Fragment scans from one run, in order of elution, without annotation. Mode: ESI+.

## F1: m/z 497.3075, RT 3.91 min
89.0583 (100) 133.0852 (94) 494.3283 (78) 177.1111 (48) 221.1390 (39)
166.0878 (31) 495.3293 (30) 155.0999 (28) 188.1032 (20) 124.0802 (20)
232.1288 (18) 146.0928 (18) 215.1268 (17) 80.0553 (14)

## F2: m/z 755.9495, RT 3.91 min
755.9528 (100) 133.0875 (54) 177.1099 (54) 745.4476 (42) 89.0591 (42)
753.4665 (41) 747.9360 (40) 124.0802 (32) 243.1525 (32) 149.0941 (31)
516.2939 (25) 747.4410 (24) 320.1775 (22) 494.2078 (20)

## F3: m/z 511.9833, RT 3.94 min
89.0590 (100) 133.0868 (99) 177.1112 (61) 221.1368 (35) 265.1642 (29)
144.0731 (25) 146.0946 (24) 124.0834 (23) 188.1046 (23) 166.0910 (22)
80.0533 (17) 453.1979 (15) 199.1305 (14) 243.1478 (12)

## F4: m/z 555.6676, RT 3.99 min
133.0853 (100) 89.0591 (68) 177.1115 (61) 221.1394 (49) 199.1247 (33)
166.0905 (27) 210.1147 (23) 188.1048 (22) 124.0800 (20) 87.0446 (20)
102.0667 (18) 215.1314 (16) 265.1657 (11) 232.1306 (11)

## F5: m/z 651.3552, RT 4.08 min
651.3596 (100) 133.0851 (21) 215.1305 (13) 522.3655 (7) 179.0799 (7)
320.8615 (7) 237.1432 (7) 552.6999 (6) 344.2207 (6) 630.6928 (6)
648.3973 (6) 256.8299 (6) 301.1939 (6) 371.0941 (6)

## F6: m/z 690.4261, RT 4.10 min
215.1277 (100) 690.4303 (97) 133.0858 (20) 673.4032 (19) 216.1322 (18)
688.3757 (17) 89.0603 (15) 197.1204 (13) 347.2063 (12) 135.0770 (10)
177.1150 (9) 295.2027 (8) 655.3946 (8) 115.0736 (8)

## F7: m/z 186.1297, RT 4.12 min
163.1147 (100) 181.1251 (36) 186.1293 (25) 145.1060 (20) 127.0937 (19)
75.0256 (17) 79.0211 (13) 182.1286 (10) 109.1067 (5) 83.0853 (5)
89.0454 (5) 161.0979 (5) 136.9573 (5) 181.9491 (4)

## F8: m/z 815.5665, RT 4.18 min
355.2633 (100) 373.2738 (67) 356.2671 (25) 374.2773 (17) 391.2842 (16)
337.2527 (9) 371.2570 (6) 213.1641 (5) 353.2475 (4) 799.5688 (4)
392.2889 (4) 357.2692 (3) 389.2654 (3) 319.2432 (2)

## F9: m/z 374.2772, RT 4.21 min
355.2633 (100) 356.2665 (23) 213.1638 (11) 337.2525 (6) 374.2758 (5)
145.1015 (5) 247.1725 (4) 159.1169 (4) 241.1948 (4) 357.2701 (4)
171.1158 (4) 227.1791 (3) 161.1335 (3) 199.1458 (3)

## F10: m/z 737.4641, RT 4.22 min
355.2632 (100) 373.2737 (61) 356.2668 (25) 311.1682 (17) 374.2719 (16)
389.2593 (11) 391.2790 (11) 122.1052 (10) 133.0873 (9) 390.2705 (9)
461.9076 (7) 247.1699 (7) 718.4286 (6) 301.7067 (6)

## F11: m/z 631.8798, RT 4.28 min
133.0849 (100) 243.1562 (42) 177.1113 (35) 221.1351 (30) 117.0906 (23)
89.0617 (23) 166.0892 (22) 102.0681 (18) 87.0431 (17) 199.1213 (16)
90.0607 (15) 188.1045 (15) 168.0999 (13) 591.1730 (12)

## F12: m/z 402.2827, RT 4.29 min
402.2874 (100) 351.2310 (11) 95.0823 (10) 356.9922 (9) 144.0996 (9)
209.1396 (7) 369.2463 (7) 137.1313 (7) 163.1470 (7) 305.2244 (7)
157.1026 (7) 181.1029 (6) 369.2144 (6) 95.0472 (6)

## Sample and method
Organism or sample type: Homo sapiens
Acquired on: maXis impact HD
Study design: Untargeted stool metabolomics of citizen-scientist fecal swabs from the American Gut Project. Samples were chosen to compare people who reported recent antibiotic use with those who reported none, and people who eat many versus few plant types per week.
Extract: 90% ethanol-water
Method: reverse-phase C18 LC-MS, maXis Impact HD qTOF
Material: stool (fecal swab)
Data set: American Gut Phase 1 - Metabolomics
